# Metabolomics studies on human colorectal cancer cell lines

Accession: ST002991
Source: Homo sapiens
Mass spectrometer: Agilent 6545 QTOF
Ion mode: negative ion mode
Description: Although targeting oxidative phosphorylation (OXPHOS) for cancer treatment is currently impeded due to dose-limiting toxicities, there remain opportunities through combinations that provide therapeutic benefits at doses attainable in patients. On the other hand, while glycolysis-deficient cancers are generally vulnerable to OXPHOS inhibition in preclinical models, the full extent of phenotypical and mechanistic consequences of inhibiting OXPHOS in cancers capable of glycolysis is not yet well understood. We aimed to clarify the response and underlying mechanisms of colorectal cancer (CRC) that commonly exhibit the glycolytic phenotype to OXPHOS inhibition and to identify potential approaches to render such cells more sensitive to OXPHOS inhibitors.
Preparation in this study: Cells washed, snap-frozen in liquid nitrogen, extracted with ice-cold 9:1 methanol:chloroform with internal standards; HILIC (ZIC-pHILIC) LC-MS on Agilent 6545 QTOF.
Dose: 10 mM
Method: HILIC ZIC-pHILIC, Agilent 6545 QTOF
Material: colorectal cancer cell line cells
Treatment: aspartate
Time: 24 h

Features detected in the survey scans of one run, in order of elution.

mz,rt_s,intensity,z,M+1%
614.057,1050,3.1e3,-,-
952.057,1050,3.0e3,-,-
494.046,1050,2.8e3,-,-
783.074,1051,5.7e3,1,33
805.055,1051,4.6e3,-,-
112.040,1051,3.1e3,-,-
1045.006,1052,1.0e4,-,-
154.027,1052,7.2e3,-,-
709.049,1052,4.1e3,-,-
631.071,1052,3.0e3,-,-
797.033,1052,2.8e3,-,-
563.068,1052,2.4e3,-,-
375.972,1052,2.4e3,-,-
375.949,1053,4.2e3,-,-
614.141,1053,3.7e3,1,34
282.038,1053,3.2e3,-,-
632.070,1054,9.4e3,1,21
297.972,1054,4.9e3,-,-
630.060,1054,3.6e3,-,-
297.992,1054,2.9e3,-,-
274.103,1054,2.4e3,-,-
827.037,1055,3.6e3,-,-
259.976,1055,3.2e3,-,-
293.175,1056,2.4e3,-,-
131.061,1056,8.0e3,-,-
174.971,1058,3.7e3,-,-
208.985,1058,2.5e3,-,-
228.950,1058,3.5e3,-,-
756.029,1058,2.9e3,-,-
321.130,1058,2.8e3,-,-
494.993,1058,2.4e3,-,-
693.996,1059,2.7e3,-,-
672.020,1060,8.7e3,-,-
79.004,1060,2.6e3,-,-
756.001,1060,4.9e3,-,-
140.012,1060,2.6e3,-,-
99.009,1061,3.7e3,-,-
777.983,1061,3.1e3,-,-
170.997,1061,2.5e3,-,-
281.002,1062,3.8e3,-,-
326.031,1063,2.3e3,-,-
236.030,1064,3.8e3,-,-
234.941,1064,2.4e3,-,-
215.052,1064,4.0e3,-,-
352.097,1064,2.6e3,1,36
292.911,1064,2.4e3,-,-
118.051,1065,4.7e3,-,-
234.924,1066,4.0e3,-,-
231.004,1066,3.1e3,-,-
307.112,1066,3.0e3,-,-
444.995,1066,2.5e3,-,-
117.032,1068,1.2e4,-,-
73.030,1068,3.1e3,-,-
60.993,1068,8.9e3,-,-
156.946,1068,5.7e3,-,-
129.019,1068,5.1e3,-,-
469.943,1068,3.1e3,-,-
61.003,1069,4.9e3,-,-
156.960,1069,2.8e3,-,-
120.053,1070,4.4e3,-,-
440.883,1070,3.6e3,-,-
144.975,1071,3.1e3,-,-
334.895,1072,1.1e4,-,-
228.950,1072,6.8e3,-,-
417.096,1072,3.7e3,-,-
612.796,1072,3.5e3,-,-
233.943,1072,2.6e3,-,-
352.097,1072,2.9e3,-,-
331.000,1074,2.6e3,-,-
400.867,1075,1.1e4,-,-
440.861,1075,6.8e3,-,-
334.125,1075,3.7e3,-,-
400.890,1076,6.2e3,-,-
82.975,1076,2.9e3,-,-
283.264,1076,2.8e3,-,-
74.025,1077,1.2e4,-,-
194.939,1077,2.5e3,-,-
74.035,1077,6.0e3,-,-
440.884,1077,4.0e3,-,-
546.824,1078,3.4e3,-,-
334.916,1079,5.5e3,-,-
162.960,1079,4.6e3,-,-
281.000,1079,2.6e3,-,-
189.012,1080,3.6e3,-,-
824.725,1080,3.3e3,-,-
189.030,1080,2.9e3,-,-
506.831,1081,4.4e3,-,-
294.922,1082,6.6e3,-,-
562.899,1083,5.2e3,-,-
188.017,1083,2.7e3,-,-
322.067,1083,2.9e3,-,-
443.908,1084,2.9e3,-,-
188.955,1085,8.7e3,-,-
231.059,1085,4.0e3,-,-
352.098,1086,3.0e3,-,-
560.900,1087,1.1e4,-,-
440.884,1087,3.3e3,-,-
156.945,1087,4.3e3,-,-
120.053,1087,3.8e3,-,-
156.959,1087,2.5e3,-,-
322.064,1088,3.9e3,-,-
322.044,1089,8.1e3,1,17
325.113,1089,7.2e3,-,-
325.135,1089,3.6e3,-,-
458.826,1093,3.2e3,-,-
352.097,1094,2.7e3,-,-
494.993,1094,2.4e3,-,-
560.900,1095,1.1e4,-,-
436.844,1095,3.0e3,-,-
145.029,1097,2.4e3,-,-
259.041,1098,5.7e3,-,-
101.025,1099,5.3e3,-,-
145.014,1100,3.9e3,-,-
101.037,1100,2.9e3,-,-
158.944,1100,2.7e3,-,-
118.952,1100,2.7e3,-,-
352.862,1101,4.3e3,-,-
286.890,1101,3.5e3,-,-
224.916,1101,3.2e3,-,-
394.998,1101,2.8e3,-,-
259.022,1102,1.0e4,-,-
403.555,1102,3.9e3,2,50
331.001,1102,2.5e3,-,-
103.004,1103,7.7e3,-,-
382.572,1103,3.5e3,2,31
852.107,1104,4.6e3,1,35
264.908,1104,2.7e3,-,-
234.922,1106,3.0e3,-,-
382.550,1106,6.6e3,2,39
549.952,1106,6.0e3,-,-
426.022,1106,2.7e3,-,-
103.016,1107,3.7e3,-,-
352.883,1108,2.5e3,-,-
527.996,1109,6.8e3,-,-
156.946,1109,4.7e3,-,-
400.890,1109,2.7e3,-,-
444.995,1109,2.7e3,-,-
259.041,1112,4.4e3,-,-
571.933,1112,3.9e3,-,-
445.052,1113,3.8e3,-,-
594.961,1114,2.5e3,-,-
333.080,1115,9.0e3,1,16
134.046,1116,5.7e3,-,-
134.061,1116,3.4e3,-,-
231.004,1119,3.0e3,-,-
237.006,1119,3.0e3,-,-
400.890,1120,3.6e3,-,-
289.032,1120,2.4e3,-,-
116.007,1120,6.6e3,-,-
154.995,1123,4.3e3,-,-
1054.015,1123,3.3e3,-,-
198.971,1123,5.7e3,-,-
236.988,1124,4.7e3,-,-
71.024,1125,1.2e4,-,-
135.019,1125,7.2e3,-,-
257.928,1125,2.6e3,-,-
163.025,1125,4.2e3,-,-
440.885,1125,2.7e3,-,-
87.009,1126,3.0e3,-,-
116.020,1127,3.8e3,-,-
403.017,1129,4.5e3,-,-
402.995,1130,7.9e3,1,18
241.011,1131,3.0e3,-,-
400.890,1131,3.1e3,-,-
630.992,1131,2.8e3,-,-
609.012,1132,3.5e3,-,-
100.986,1132,3.4e3,-,-
587.054,1132,2.9e3,-,-
587.029,1133,5.5e3,1,29
234.924,1133,3.8e3,-,-
294.924,1136,5.2e3,-,-
111.000,1136,2.8e3,-,-
258.921,1141,1.1e4,-,-
380.014,1141,3.0e3,-,-
337.926,1142,6.6e3,-,-
400.889,1142,2.5e3,-,-
560.900,1143,9.6e3,-,-
562.899,1144,4.5e3,-,-
339.925,1144,3.2e3,-,-
189.050,1146,5.3e3,-,-
241.965,1146,2.3e3,-,-
362.072,1148,7.4e3,-,-
494.993,1149,2.7e3,-,-
331.000,1149,2.7e3,-,-
78.959,1150,3.9e3,-,-
139.015,1151,2.9e3,-,-
350.869,1151,2.5e3,-,-
594.962,1151,2.4e3,-,-
310.922,1151,2.4e3,-,-
231.004,1152,2.9e3,-,-
194.939,1152,3.1e3,-,-
137.936,1152,3.0e3,-,-
155.962,1154,5.8e3,-,-
302.928,1154,2.4e3,-,-
258.940,1154,5.3e3,-,-
313.930,1154,5.0e3,-,-
313.952,1154,3.2e3,-,-
86.011,1155,4.7e3,-,-
275.088,1155,4.6e3,-,-
156.959,1156,4.9e3,-,-
155.947,1156,1.1e4,-,-
352.098,1156,5.0e3,-,-
440.132,1156,3.4e3,-,-
154.036,1156,2.7e3,-,-
234.004,1157,6.4e3,1,20
425.080,1158,5.1e3,-,-
214.914,1158,3.3e3,-,-
260.026,1158,3.0e3,-,-
234.939,1158,3.8e3,-,-
402.011,1158,3.1e3,-,-
394.999,1158,3.0e3,-,-
293.890,1158,2.7e3,-,-
198.971,1159,6.3e3,-,-
234.923,1159,6.0e3,-,-
156.946,1160,7.5e3,-,-
238.978,1160,5.2e3,-,-
194.906,1160,3.1e3,-,-
238.996,1160,2.8e3,-,-
391.908,1160,2.7e3,-,-
310.901,1160,6.7e3,-,-
292.911,1160,5.2e3,-,-
418.076,1160,4.1e3,-,-
233.943,1161,4.5e3,-,-
310.876,1161,2.8e3,-,-
418.098,1161,2.6e3,-,-
370.868,1161,2.4e3,-,-
233.924,1162,7.9e3,-,-
190.014,1162,6.7e3,-,-
326.034,1162,2.6e3,-,-
136.951,1162,1.1e4,-,-
146.025,1162,5.4e3,-,-
292.891,1163,1.0e4,-,-
146.040,1163,3.1e3,-,-
188.052,1163,2.4e3,-,-
234.023,1164,4.0e3,-,-
494.993,1164,2.9e3,-,-
444.996,1164,2.4e3,-,-
421.065,1164,1.0e4,-,-
130.993,1164,4.6e3,-,-
131.007,1164,2.5e3,-,-
421.088,1166,4.6e3,-,-
326.031,1166,3.1e3,-,-
257.925,1166,3.5e3,-,-
190.031,1167,4.1e3,-,-
137.987,1167,2.6e3,-,-
371.538,1168,7.8e3,2,31
744.083,1169,7.0e3,1,30
371.559,1169,4.0e3,-,-
339.924,1169,2.8e3,-,-
326.036,1169,2.7e3,-,-
132.030,1169,2.7e3,-,-
237.143,1170,5.2e3,-,-
61.999,1171,8.4e3,-,-
562.899,1171,3.6e3,-,-
188.998,1171,3.1e3,-,-
170.997,1171,3.0e3,-,-
233.020,1172,3.2e3,-,-
241.030,1173,7.0e3,-,-
611.169,1173,2.7e3,-,-
182.064,1173,2.4e3,-,-
298.989,1174,4.5e3,-,-
143.035,1174,3.8e3,-,-
361.007,1175,6.8e3,-,-
97.041,1175,3.8e3,-,-
316.999,1175,3.2e3,-,-
118.051,1175,2.9e3,-,-
1007.000,1175,2.4e3,-,-
334.124,1175,2.4e3,-,-
299.010,1175,2.4e3,-,-
155.066,1176,5.9e3,-,-
88.012,1176,3.0e3,-,-
307.001,1176,2.9e3,-,-
403.083,1176,2.3e3,-,-
417.094,1177,7.3e3,-,-
85.041,1177,4.8e3,-,-
101.036,1177,4.5e3,-,-
239.158,1177,3.0e3,-,-
101.024,1177,1.0e4,-,-
85.029,1177,9.9e3,-,-
162.049,1177,9.5e3,-,-
282.033,1177,6.8e3,-,-
73.030,1177,4.5e3,-,-
367.126,1178,9.4e3,-,-
201.055,1178,8.5e3,-,-
215.032,1178,5.8e3,-,-
223.063,1178,4.7e3,-,-
222.014,1178,2.8e3,-,-
169.098,1178,2.8e3,-,-
79.019,1178,2.6e3,-,-
547.167,1178,2.4e3,-,-
71.014,1179,8.7e3,-,-
159.030,1179,8.6e3,-,-
239.041,1179,8.6e3,-,-
241.051,1179,4.5e3,-,-
159.045,1179,4.4e3,-,-
293.176,1179,3.2e3,-,-
163.050,1179,2.5e3,-,-
205.069,1179,5.1e3,-,-
177.056,1179,3.0e3,-,-
361.029,1179,2.9e3,-,-
366.130,1179,2.6e3,-,-
326.030,1179,2.3e3,-,-
181.010,1179,2.3e3,-,-
97.030,1180,7.4e3,-,-
141.034,1180,7.2e3,-,-
366.108,1180,4.9e3,-,-
129.019,1180,3.1e3,-,-
83.014,1180,3.1e3,-,-
117.032,1181,8.9e3,-,-
282.036,1181,6.9e3,-,-
71.024,1181,4.2e3,-,-
215.050,1181,3.5e3,-,-
267.160,1181,2.7e3,-,-
221.030,1181,9.8e3,-,-
611.143,1181,6.3e3,-,-
177.040,1181,5.1e3,-,-
89.025,1181,4.5e3,-,-
282.053,1181,3.8e3,-,-
93.046,1181,2.5e3,-,-
205.052,1182,9.7e3,-,-
223.045,1183,8.2e3,-,-
322.976,1183,3.2e3,-,-
204.055,1183,2.7e3,-,-
113.037,1183,3.3e3,-,-
147.029,1183,2.9e3,-,-
281.004,1183,2.7e3,-,-
111.007,1183,2.7e3,-,-
113.024,1184,5.7e3,-,-
217.029,1184,3.6e3,-,-
217.012,1185,3.8e3,-,-
257.004,1185,5.0e3,-,-
78.978,1186,3.3e3,-,-
120.013,1187,2.5e3,-,-
242.052,1187,3.9e3,-,-
257.029,1188,3.8e3,-,-
281.000,1188,2.6e3,-,-
234.926,1189,2.6e3,-,-
189.031,1189,3.4e3,-,-
310.876,1192,2.7e3,-,-
366.844,1192,2.4e3,-,-
258.940,1192,4.5e3,-,-
281.003,1192,3.4e3,-,-
244.906,1192,3.3e3,-,-
326.031,1192,3.0e3,-,-
345.000,1194,2.5e3,-,-
417.094,1195,6.3e3,1,30
234.923,1195,4.5e3,-,-
313.930,1196,3.0e3,-,-
189.033,1196,2.7e3,-,-
255.232,1196,3.0e3,-,-
233.943,1196,2.9e3,-,-
292.891,1198,5.6e3,-,-
90.022,1198,2.3e3,-,-
382.817,1199,2.6e3,-,-
482.960,1200,6.4e3,-,-
137.936,1200,3.3e3,-,-
204.930,1201,3.1e3,-,-
292.911,1202,3.7e3,-,-
394.998,1202,2.9e3,-,-
260.902,1202,2.8e3,-,-
204.913,1203,6.2e3,-,-
326.851,1203,3.4e3,-,-
482.984,1203,3.0e3,-,-
306.097,1204,2.6e3,-,-
494.994,1204,2.7e3,-,-
331.001,1206,2.7e3,-,-
260.879,1208,4.4e3,-,-
276.872,1210,2.4e3,-,-
588.075,1211,2.8e3,-,-
231.004,1211,2.8e3,-,-
144.975,1212,3.0e3,-,-
120.053,1212,5.1e3,-,-
394.999,1213,2.9e3,-,-
442.017,1214,3.4e3,-,-
464.763,1214,2.8e3,-,-
342.846,1215,2.5e3,-,-
111.001,1215,2.4e3,-,-
78.977,1217,2.8e3,-,-
220.887,1218,1.0e4,-,-
257.924,1222,2.6e3,-,-
292.828,1223,3.3e3,-,-
78.978,1226,2.5e3,-,-
281.002,1227,3.0e3,-,-
358.820,1227,3.1e3,-,-
480.737,1228,3.0e3,-,-
138.956,1229,4.1e3,-,-
398.791,1229,3.8e3,-,-
417.096,1229,3.5e3,-,-
352.099,1229,2.6e3,-,-
116.959,1229,1.1e4,-,-
188.998,1229,2.6e3,-,-
220.905,1231,5.2e3,-,-
496.711,1231,2.8e3,-,-
276.873,1232,3.0e3,-,-
337.926,1234,3.7e3,-,-
258.940,1234,3.6e3,-,-
85.041,1235,7.8e3,-,-
358.799,1235,6.6e3,-,-
238.859,1235,2.7e3,-,-
336.817,1235,2.4e3,-,-
